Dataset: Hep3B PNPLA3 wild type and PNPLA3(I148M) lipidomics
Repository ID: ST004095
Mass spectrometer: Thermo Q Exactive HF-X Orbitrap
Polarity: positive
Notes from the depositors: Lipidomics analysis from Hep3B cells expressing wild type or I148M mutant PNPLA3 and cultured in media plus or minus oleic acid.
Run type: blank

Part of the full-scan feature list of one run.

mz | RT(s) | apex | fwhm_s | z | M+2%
489.146 | 458 | 1.2e6 | 7 | 1 | 31
790.247 | 458 | 1.2e6 | 7 | 1 | 61
519.139 | 458 | 8.8e5 | 5 | 1 | 32
725.163 | 458 | 8.5e5 | 6 | - | -
777.317 | 458 | 8.4e5 | 9 | 1 | -
729.650 | 462 | 9.7e5 | 47 | 1 | -
704.209 | 485 | 2.7e6 | 8 | 1 | 47
686.182 | 502 | 4.4e6 | 13 | 1 | 50
626.215 | 510 | 9.5e6 | 7 | 1 | 36
355.069 | 523 | 9.6e5 | 7 | 1 | -
489.146 | 523 | 8.7e5 | 6 | 1 | 31
850.251 | 524 | 1.5e8 | 7 | 1 | 72
871.179 | 524 | 4.6e6 | 6 | 1 | 79
415.127 | 524 | 2.1e6 | 7 | 1 | 21
371.101 | 524 | 2.1e6 | 6 | - | -
815.213 | 524 | 2.0e6 | 8 | 1 | 68
445.119 | 524 | 1.9e6 | 6 | 1 | 22
851.290 | 524 | 1.7e6 | 7 | 1 | -
341.108 | 524 | 1.4e6 | 6 | 1 | 13
865.267 | 524 | 1.1e6 | 6 | 1 | 30
864.266 | 524 | 1.1e6 | 10 | - | -
877.261 | 525 | 3.7e7 | 9 | 1 | 71
855.203 | 525 | 3.7e6 | 7 | 1 | 67
858.204 | 525 | 1.6e6 | 7 | 1 | 17
657.592 | 526 | 3.9e6 | 31 | 1 | 14
639.582 | 527 | 9.2e5 | 29 | - | -
679.574 | 528 | 1.1e6 | 31 | 1 | -
637.624 | 537 | 9.1e5 | 30 | - | -
657.592 | 558 | 3.6e6 | 36 | 1 | 13
778.227 | 558 | 2.4e6 | 8 | 1 | 64
679.575 | 558 | 1.2e6 | 31 | 1 | -
637.624 | 565 | 8.2e5 | 30 | 1 | -
760.200 | 576 | 4.1e6 | 7 | 1 | 58
536.165 | 582 | 8.9e5 | 10 | 1 | 35
700.233 | 589 | 1.4e7 | 7 | 1 | 47
727.245 | 589 | 1.8e6 | 13 | 1 | 44
371.101 | 590 | 1.5e6 | 10 | - | -
930.222 | 592 | 2.7e6 | 6 | 1 | 56
929.222 | 592 | 2.3e6 | 6 | - | -
415.127 | 592 | 2.0e6 | 8 | 1 | 16
889.233 | 592 | 1.6e6 | 5 | 1 | 75
445.119 | 592 | 1.2e6 | 9 | 1 | 30
938.282 | 592 | 9.0e5 | 6 | 1 | 87
924.269 | 593 | 1.4e8 | 7 | 1 | 79
951.280 | 593 | 3.3e7 | 7 | 1 | 80
945.198 | 593 | 3.9e6 | 6 | 1 | 89
966.294 | 593 | 1.1e6 | 7 | 1 | 48
341.108 | 593 | 1.1e6 | 8 | 1 | -
669.620 | 626 | 1.1e6 | 17 | - | -
1044.203 | 627 | 1.7e6 | 13 | 1 | 78
745.700 | 627 | 9.1e5 | 18 | - | -
894.186 | 629 | 3.6e6 | 13 | 1 | 71
707.606 | 630 | 1.2e7 | 18 | 1 | -
702.651 | 630 | 7.9e6 | 18 | 1 | -
723.575 | 630 | 1.0e6 | 13 | - | -
685.624 | 631 | 4.6e7 | 18 | 1 | 16
729.661 | 631 | 1.5e7 | 18 | 1 | -
667.613 | 631 | 9.2e6 | 18 | 1 | -
852.246 | 631 | 1.9e6 | 7 | 1 | 63
744.701 | 631 | 1.7e6 | 18 | - | -
758.713 | 631 | 1.3e6 | 18 | 1 | -
743.677 | 632 | 1.1e6 | 18 | - | -
731.683 | 633 | 2.6e6 | 18 | 1 | -
758.676 | 633 | 1.1e6 | 17 | - | -
704.661 | 633 | 8.2e5 | 18 | - | -
727.672 | 634 | 1.2e6 | 17 | - | -
665.655 | 637 | 1.1e7 | 18 | 1 | 11
647.645 | 637 | 8.3e5 | 16 | - | -
709.692 | 638 | 1.7e6 | 17 | 1 | -
834.219 | 650 | 6.3e6 | 7 | 1 | 62
727.672 | 650 | 1.1e6 | 18 | 1 | -
685.624 | 651 | 3.9e7 | 23 | 1 | 13
729.661 | 651 | 1.1e7 | 24 | 1 | -
707.605 | 651 | 1.0e7 | 22 | 1 | 11
667.613 | 651 | 7.6e6 | 22 | 1 | 13
702.651 | 651 | 6.5e6 | 21 | 1 | 12
744.701 | 651 | 1.3e6 | 23 | 1 | -
758.713 | 651 | 9.8e5 | 23 | 1 | -
731.683 | 652 | 1.7e6 | 22 | 1 | -
688.637 | 654 | 1.3e6 | 24 | - | -
709.692 | 656 | 1.2e6 | 23 | - | -
665.655 | 657 | 9.8e6 | 21 | 1 | -
998.288 | 659 | 1.1e8 | 7 | 1 | 90
1025.298 | 659 | 2.2e7 | 7 | 1 | 90
1019.217 | 659 | 2.5e6 | 6 | 1 | 90
963.251 | 659 | 1.2e6 | 5 | 1 | 75
371.101 | 659 | 8.2e5 | 13 | 1 | -
1005.239 | 660 | 1.5e6 | 7 | 1 | 36
415.127 | 660 | 1.1e6 | 13 | 1 | 25
1040.317 | 660 | 8.8e5 | 7 | 1 | 68
667.660 | 662 | 1.1e6 | 20 | 1 | -
610.184 | 664 | 5.9e7 | 10 | 1 | 41
1044.203 | 664 | 9.6e5 | 24 | 1 | 104
774.252 | 666 | 1.5e7 | 10 | 1 | 59
801.263 | 667 | 3.0e6 | 8 | 1 | 56
707.491 | 686 | 1.0e7 | 20 | 1 | -
737.546 | 686 | 9.3e5 | 20 | - | -
663.454 | 687 | 1.8e7 | 20 | 1 | 11
680.480 | 687 | 8.7e6 | 20 | 1 | 12
723.509 | 687 | 4.3e6 | 20 | - | -
708.509 | 687 | 3.2e6 | 20 | 1 | 15
736.506 | 687 | 2.9e6 | 20 | - | -
701.409 | 687 | 1.1e6 | 20 | 1 | -
737.509 | 690 | 1.5e6 | 20 | 1 | 6
685.435 | 691 | 3.9e6 | 20 | 1 | 13
726.462 | 691 | 1.6e6 | 19 | 1 | 15
724.513 | 692 | 2.5e6 | 19 | 1 | 5
736.543 | 692 | 1.9e6 | 20 | - | -
722.529 | 693 | 1.4e6 | 20 | - | -
926.266 | 701 | 1.3e6 | 7 | 1 | 72
522.597 | 703 | 2.6e6 | 12 | - | -
663.453 | 705 | 1.6e7 | 19 | 1 | -
708.510 | 705 | 2.7e6 | 17 | - | -
708.495 | 705 | 2.7e6 | 20 | - | -
724.513 | 705 | 2.1e6 | 23 | 1 | 5
686.439 | 705 | 1.6e6 | 19 | 1 | -
726.462 | 705 | 1.5e6 | 13 | 1 | -
736.543 | 705 | 1.5e6 | 24 | - | -
701.409 | 705 | 1.1e6 | 16 | 1 | -
682.487 | 705 | 9.8e5 | 17 | 1 | -
523.601 | 710 | 9.0e5 | 12 | - | -
984.236 | 714 | 1.1e6 | 20 | 1 | 84
908.238 | 719 | 2.5e6 | 12 | 1 | 80
1100.319 | 723 | 2.1e7 | 7 | 1 | 57
1072.308 | 723 | 9.2e7 | 6 | 1 | 102
1099.318 | 723 | 1.9e7 | 7 | - | -
1093.236 | 723 | 1.7e6 | 6 | 1 | 92
1037.271 | 723 | 8.9e5 | 5 | 1 | 84
1114.336 | 723 | 8.8e5 | 8 | 1 | 86
713.655 | 732 | 3.5e6 | 11 | - | -
689.465 | 732 | 1.3e6 | 8 | - | -
521.504 | 732 | 1.1e6 | 255 | - | -
690.477 | 732 | 8.5e5 | 9 | - | -
679.000 | 732 | 1.3e6 | 8 | - | -
691.195 | 732 | 1.1e6 | 9 | 1 | -
679.989 | 732 | 8.2e5 | 8 | - | -
712.238 | 733 | 1.8e6 | 7 | 1 | 53
757.691 | 733 | 1.4e6 | 10 | - | -
489.145 | 733 | 1.3e6 | 10 | 1 | -
651.145 | 733 | 1.2e6 | 9 | - | -
429.088 | 733 | 1.2e6 | 9 | 1 | -
652.146 | 733 | 1.0e6 | 6 | 1 | -
684.203 | 734 | 3.7e8 | 10 | 1 | 52
711.213 | 734 | 7.8e6 | 10 | 1 | 41
714.659 | 734 | 1.9e6 | 11 | 1 | -
730.680 | 734 | 1.2e6 | 11 | 1 | -
735.636 | 734 | 1.0e6 | 10 | 1 | -
669.177 | 735 | 1.1e6 | 10 | 1 | 45
740.264 | 735 | 1.1e6 | 9 | 1 | -
693.686 | 738 | 9.3e5 | 9 | 1 | -
848.272 | 740 | 1.6e7 | 10 | 1 | 71
875.282 | 740 | 3.1e6 | 11 | 1 | 69
730.665 | 740 | 1.1e6 | 38 | - | -
713.655 | 748 | 2.4e6 | 14 | 1 | 16
757.693 | 748 | 8.6e5 | 13 | - | -
730.678 | 749 | 8.4e5 | 13 | - | -
537.395 | 767 | 2.5e6 | 12 | 1 | 5
532.439 | 767 | 1.1e6 | 13 | 1 | -
1001.285 | 768 | 8.8e5 | 7 | 1 | 56
1000.285 | 768 | 8.3e5 | 11 | - | -
984.236 | 772 | 2.1e6 | 13 | - | -
1027.912 | 773 | 1.1e7 | 7 | 1 | -
985.236 | 773 | 2.2e6 | 13 | 1 | 49
1021.829 | 773 | 1.9e6 | 7 | 1 | 30
1042.944 | 773 | 1.5e6 | 7 | 1 | 28
983.874 | 773 | 6.2e7 | 7 | 1 | 27
1005.856 | 773 | 1.3e7 | 7 | 1 | 23
1000.901 | 773 | 5.7e6 | 7 | 1 | 29
1007.942 | 776 | 1.4e6 | 7 | 1 | -
981.858 | 776 | 1.3e6 | 7 | 1 | -
963.905 | 777 | 1.1e7 | 7 | 1 | 26
760.583 | 777 | 1.2e6 | 39 | - | -
610.624 | 780 | 1.9e6 | 7 | 1 | -
666.686 | 780 | 1.1e6 | 6 | 1 | -
537.535 | 781 | 1.4e8 | 7 | 1 | 7
559.517 | 781 | 4.3e7 | 9 | 1 | 7
581.572 | 781 | 1.1e7 | 7 | 1 | 6
282.279 | 781 | 5.3e6 | 8 | 1 | -
575.491 | 781 | 3.8e6 | 9 | 1 | 10
582.593 | 781 | 3.8e6 | 8 | 1 | 10
596.609 | 781 | 3.1e6 | 6 | 1 | 13
1096.044 | 781 | 2.4e6 | 5 | 1 | 29
1074.063 | 781 | 2.4e6 | 5 | 1 | 28
281.295 | 781 | 1.9e6 | 8 | 1 | -
610.589 | 781 | 1.3e6 | 9 | 1 | -
554.562 | 781 | 1.2e6 | 9 | 1 | -
982.256 | 782 | 1.7e6 | 12 | 1 | 103
1146.326 | 783 | 7.2e7 | 7 | 1 | -
1174.337 | 783 | 1.4e7 | 8 | 1 | 72
1173.336 | 783 | 1.2e7 | 9 | - | -
1112.291 | 783 | 8.6e5 | 5 | 1 | 53
1167.254 | 784 | 1.1e6 | 6 | 1 | 93
1086.159 | 785 | 1.1e6 | 10 | 1 | 104
983.874 | 786 | 5.7e7 | 8 | 1 | 26
1005.856 | 786 | 1.1e7 | 8 | 1 | 27
1000.901 | 786 | 5.9e6 | 7 | 1 | 21
1042.945 | 786 | 1.6e6 | 7 | 1 | 25
1027.912 | 787 | 9.5e6 | 8 | 1 | -
1021.830 | 787 | 1.6e6 | 7 | 1 | 30
981.859 | 787 | 1.3e6 | 7 | 1 | -
963.906 | 790 | 9.7e6 | 8 | 1 | 22
1007.943 | 790 | 1.3e6 | 7 | 1 | 28
550.628 | 799 | 5.3e6 | 12 | 1 | 8
1176.210 | 799 | 2.0e6 | 13 | 1 | -
1026.192 | 800 | 7.4e6 | 10 | 1 | 97
1236.176 | 803 | 3.1e6 | 13 | 1 | -
922.290 | 807 | 1.3e7 | 9 | 1 | 75
949.301 | 807 | 2.6e6 | 9 | 1 | 64
214.198 | 808 | 1.3e6 | 9 | - | -
752.158 | 808 | 1.2e6 | 5 | - | -
764.358 | 808 | 1.2e6 | 5 | - | -
765.375 | 808 | 9.0e5 | 10 | 1 | -
723.601 | 809 | 4.6e6 | 313 | 1 | -
760.139 | 811 | 1.9e6 | 9 | - | -
758.221 | 812 | 4.7e8 | 9 | 1 | 61
785.232 | 812 | 7.7e7 | 9 | 1 | 55
759.286 | 812 | 2.6e6 | 6 | 1 | -
759.141 | 812 | 2.2e6 | 9 | - | -
814.284 | 812 | 1.7e6 | 8 | 1 | 50
503.107 | 812 | 1.3e6 | 9 | - | -
779.151 | 812 | 1.1e6 | 9 | 1 | 82
341.108 | 812 | 1.1e6 | 9 | 1 | -
764.365 | 812 | 1.1e6 | 6 | - | -
799.248 | 812 | 1.0e6 | 8 | 1 | 70
489.146 | 812 | 9.2e5 | 7 | - | -
741.194 | 812 | 9.0e5 | 9 | - | -
772.237 | 812 | 8.6e5 | 8 | 1 | 57
600.468 | 813 | 1.7e6 | 71 | - | -
743.197 | 813 | 1.4e6 | 9 | 1 | 80
725.163 | 813 | 8.1e5 | 9 | - | -
505.510 | 814 | 9.1e5 | 141 | - | -
1176.210 | 830 | 5.7e6 | 11 | 1 | -
551.551 | 833 | 1.0e6 | 8 | 1 | -
1221.346 | 839 | 6.6e7 | 7 | 1 | 74
1220.346 | 839 | 5.4e7 | 7 | - | -
1247.356 | 839 | 1.0e7 | 7 | 1 | -
1262.374 | 839 | 8.7e5 | 6 | 1 | 74
1056.276 | 843 | 1.6e6 | 9 | 1 | 95
1116.243 | 847 | 3.0e6 | 11 | 1 | 104
1176.210 | 849 | 4.7e6 | 10 | 1 | -
641.598 | 851 | 1.3e6 | 7 | 1 | 14
658.625 | 851 | 9.6e5 | 7 | 1 | -
966.226 | 859 | 1.6e6 | 9 | - | -
967.227 | 859 | 1.6e6 | 8 | 1 | 55
996.309 | 871 | 1.1e7 | 9 | 1 | 87
1023.320 | 871 | 2.1e6 | 9 | 1 | 88
1059.275 | 880 | 8.6e5 | 10 | - | -
834.331 | 881 | 2.3e6 | 8 | 1 | -
817.215 | 881 | 1.5e6 | 8 | - | -
217.105 | 881 | 1.1e6 | 81 | - | -
853.169 | 881 | 1.0e6 | 9 | - | -
859.251 | 882 | 7.6e7 | 9 | 1 | 63
833.333 | 882 | 2.5e6 | 8 | - | -
873.267 | 882 | 2.0e6 | 7 | 1 | 85
214.204 | 882 | 1.2e6 | 7 | - | -
818.215 | 882 | 1.2e6 | 7 | 1 | -
816.213 | 882 | 1.1e6 | 6 | - | -
883.250 | 882 | 9.0e5 | 10 | 1 | 82
832.240 | 882 | 4.2e8 | 8 | 1 | 67
833.147 | 882 | 2.3e6 | 8 | - | -
839.306 | 882 | 1.6e6 | 8 | 1 | -
826.252 | 882 | 1.3e6 | 7 | - | -
1056.276 | 882 | 1.3e6 | 8 | 1 | 83
827.236 | 882 | 1.2e6 | 6 | - | -
841.330 | 882 | 1.2e6 | 8 | 1 | -
208.056 | 882 | 9.6e5 | 8 | - | -
825.264 | 883 | 1.7e6 | 7 | - | -
815.212 | 883 | 8.4e5 | 11 | - | -
415.127 | 883 | 8.1e5 | 8 | - | -
565.566 | 884 | 2.0e8 | 8 | 1 | 7
587.548 | 884 | 5.3e7 | 9 | 1 | 7
603.522 | 884 | 5.7e6 | 8 | 1 | -
610.625 | 884 | 4.2e6 | 9 | 1 | 11
1130.126 | 884 | 4.2e6 | 5 | 1 | 31
624.641 | 884 | 3.5e6 | 9 | 1 | -
310.310 | 884 | 3.2e6 | 9 | 1 | -
1152.108 | 884 | 3.0e6 | 6 | 1 | 35
282.279 | 884 | 2.7e6 | 10 | 1 | -
582.593 | 884 | 2.1e6 | 8 | 1 | -
281.295 | 884 | 1.2e6 | 8 | - | -
664.671 | 884 | 8.9e5 | 7 | - | -
596.608 | 884 | 8.8e5 | 8 | - | -
609.604 | 885 | 1.1e7 | 10 | 1 | -
638.655 | 885 | 2.4e6 | 8 | 1 | -
309.326 | 885 | 1.6e6 | 6 | - | -
638.621 | 886 | 1.7e6 | 11 | 1 | -
694.718 | 886 | 1.6e6 | 11 | 1 | -
1294.364 | 891 | 4.3e7 | 9 | 1 | -
1322.376 | 891 | 9.0e6 | 8 | 1 | 90
1321.374 | 891 | 6.7e6 | 9 | - | -
1116.242 | 893 | 1.8e6 | 10 | 1 | 102
1130.295 | 900 | 1.4e6 | 8 | 1 | 104
730.662 | 905 | 8.3e5 | 55 | 1 | -
1327.227 | 907 | 9.4e5 | 12 | 1 | 81
1070.328 | 926 | 8.9e6 | 7 | 1 | 101
1097.339 | 926 | 1.7e6 | 7 | 1 | 98
1396.394 | 935 | 8.2e6 | 8 | 1 | 90
1368.382 | 936 | 4.2e7 | 7 | 1 | -
1395.392 | 936 | 5.5e6 | 8 | - | -
563.533 | 936 | 8.3e5 | 185 | 1 | -
1390.311 | 936 | 8.2e5 | 4 | - | -
928.187 | 939 | 1.2e6 | 6 | - | -
906.259 | 940 | 4.3e8 | 7 | 1 | 78
907.365 | 940 | 2.6e6 | 7 | 1 | -
898.334 | 940 | 2.5e6 | 5 | - | -
907.343 | 940 | 2.0e6 | 5 | 1 | -
907.175 | 940 | 2.0e6 | 6 | - | -
899.321 | 940 | 2.0e6 | 5 | - | -
915.303 | 940 | 2.0e6 | 5 | 1 | -
908.173 | 940 | 1.9e6 | 5 | - | -
214.211 | 940 | 1.8e6 | 6 | - | -
900.307 | 940 | 1.7e6 | 5 | - | -
914.286 | 940 | 1.7e6 | 5 | - | -
246.101 | 940 | 1.3e6 | 388 | - | -
929.187 | 940 | 1.2e6 | 5 | 1 | -
927.186 | 940 | 1.1e6 | 6 | - | -
889.231 | 940 | 1.1e6 | 6 | - | -
890.232 | 940 | 1.0e6 | 6 | - | -
226.560 | 940 | 9.6e5 | 6 | - | -
901.297 | 940 | 8.9e5 | 6 | - | -
907.395 | 940 | 8.9e5 | 5 | 1 | -
933.269 | 940 | 7.0e7 | 7 | 1 | 78
947.285 | 940 | 2.8e6 | 6 | 1 | 93
227.070 | 940 | 1.8e6 | 347 | - | -
891.234 | 940 | 1.7e6 | 7 | 1 | 59
957.270 | 940 | 1.1e6 | 7 | 1 | 91
906.771 | 940 | 9.2e5 | 6 | 1 | -
729.690 | 942 | 1.3e6 | 5 | - | -
669.629 | 943 | 6.1e6 | 14 | 1 | 14
686.656 | 943 | 5.2e6 | 13 | 1 | 15
713.666 | 943 | 1.8e6 | 15 | 1 | -
750.407 | 943 | 1.0e6 | 10 | - | -
691.611 | 943 | 8.2e5 | 13 | 1 | -
649.660 | 944 | 2.2e6 | 14 | 1 | -
647.458 | 945 | 4.2e6 | 6 | 1 | 11
1204.313 | 947 | 1.3e6 | 7 | 1 | -
1368.183 | 952 | 2.0e6 | 7 | 1 | -
939.849 | 954 | 1.2e6 | 10 | 1 | 29
1171.357 | 969 | 9.5e5 | 7 | - | -
1144.347 | 970 | 8.1e6 | 6 | 1 | 102
1172.359 | 970 | 1.3e6 | 6 | 1 | 65
1442.401 | 972 | 3.4e7 | 6 | 1 | -
1469.412 | 972 | 5.1e6 | 7 | 1 | -
593.598 | 973 | 8.4e7 | 6 | 1 | 9
615.579 | 973 | 1.6e7 | 6 | 1 | 9
637.635 | 973 | 5.8e6 | 6 | 1 | -
310.310 | 973 | 2.0e6 | 6 | 1 | -
652.672 | 973 | 1.4e6 | 6 | 1 | 17
638.657 | 973 | 1.4e6 | 7 | 1 | 18
309.326 | 973 | 9.2e5 | 6 | - | -
666.687 | 973 | 9.2e5 | 6 | 1 | -
631.553 | 974 | 1.8e6 | 6 | 1 | -
610.625 | 974 | 1.1e6 | 7 | 1 | -
1267.260 | 975 | 1.2e6 | 12 | 1 | 70
1458.232 | 976 | 2.2e6 | 11 | 1 | -
1309.216 | 977 | 6.5e6 | 9 | 1 | 89
1308.215 | 977 | 5.0e6 | 8 | - | -
1266.259 | 980 | 8.5e5 | 14 | - | -
533.541 | 982 | 8.3e5 | 131 | - | -
980.278 | 983 | 4.3e8 | 6 | 1 | 90
1007.288 | 983 | 5.9e7 | 6 | 1 | 92
1022.304 | 983 | 3.2e6 | 6 | 1 | 74
981.159 | 983 | 3.1e6 | 6 | 1 | 55
1021.304 | 983 | 2.8e6 | 5 | - | -
1031.288 | 983 | 1.5e6 | 4 | 1 | 64
1001.207 | 983 | 1.3e6 | 6 | 1 | 108
214.214 | 983 | 1.3e6 | 7 | - | -
964.252 | 983 | 1.2e6 | 5 | - | -
963.251 | 983 | 9.5e5 | 6 | - | -
981.373 | 984 | 2.5e6 | 5 | 1 | -
965.253 | 984 | 2.1e6 | 6 | 1 | 63
971.363 | 984 | 1.7e6 | 6 | - | -
313.321 | 984 | 1.6e6 | 544 | - | -
1278.332 | 984 | 1.6e6 | 6 | 1 | 100
972.351 | 984 | 1.6e6 | 5 | - | -
991.340 | 984 | 1.6e6 | 5 | 1 | -
989.315 | 984 | 1.5e6 | 5 | 1 | -
973.335 | 984 | 1.3e6 | 5 | - | -
974.322 | 984 | 9.5e5 | 5 | - | -
245.072 | 984 | 8.5e5 | 5 | - | -
941.856 | 985 | 1.1e6 | 8 | - | -
994.292 | 985 | 1.1e6 | 5 | - | -
939.848 | 988 | 3.0e6 | 9 | 1 | -
1250.249 | 989 | 8.3e5 | 6 | 1 | 42
1516.420 | 1000 | 2.3e7 | 5 | 1 | -
1544.432 | 1000 | 5.3e6 | 6 | 1 | 100
1543.432 | 1000 | 3.3e6 | 6 | - | -
1248.250 | 1004 | 1.2e6 | 7 | - | -
1218.365 | 1005 | 6.7e6 | 5 | 1 | -
1246.378 | 1005 | 1.5e6 | 5 | 1 | 81
1245.376 | 1005 | 1.1e6 | 5 | - | -
967.880 | 1009 | 1.1e7 | 8 | 1 | 27
1011.917 | 1009 | 1.8e6 | 8 | 1 | -
1400.266 | 1009 | 1.4e6 | 29 | - | -
985.908 | 1009 | 1.3e6 | 5 | 1 | -
989.862 | 1009 | 1.2e6 | 8 | 1 | 25
947.911 | 1010 | 2.8e6 | 8 | 1 | 24
1249.250 | 1011 | 1.4e6 | 14 | 1 | 78
1352.353 | 1015 | 1.0e6 | 4 | 1 | -
1402.264 | 1015 | 8.5e5 | 25 | 1 | -
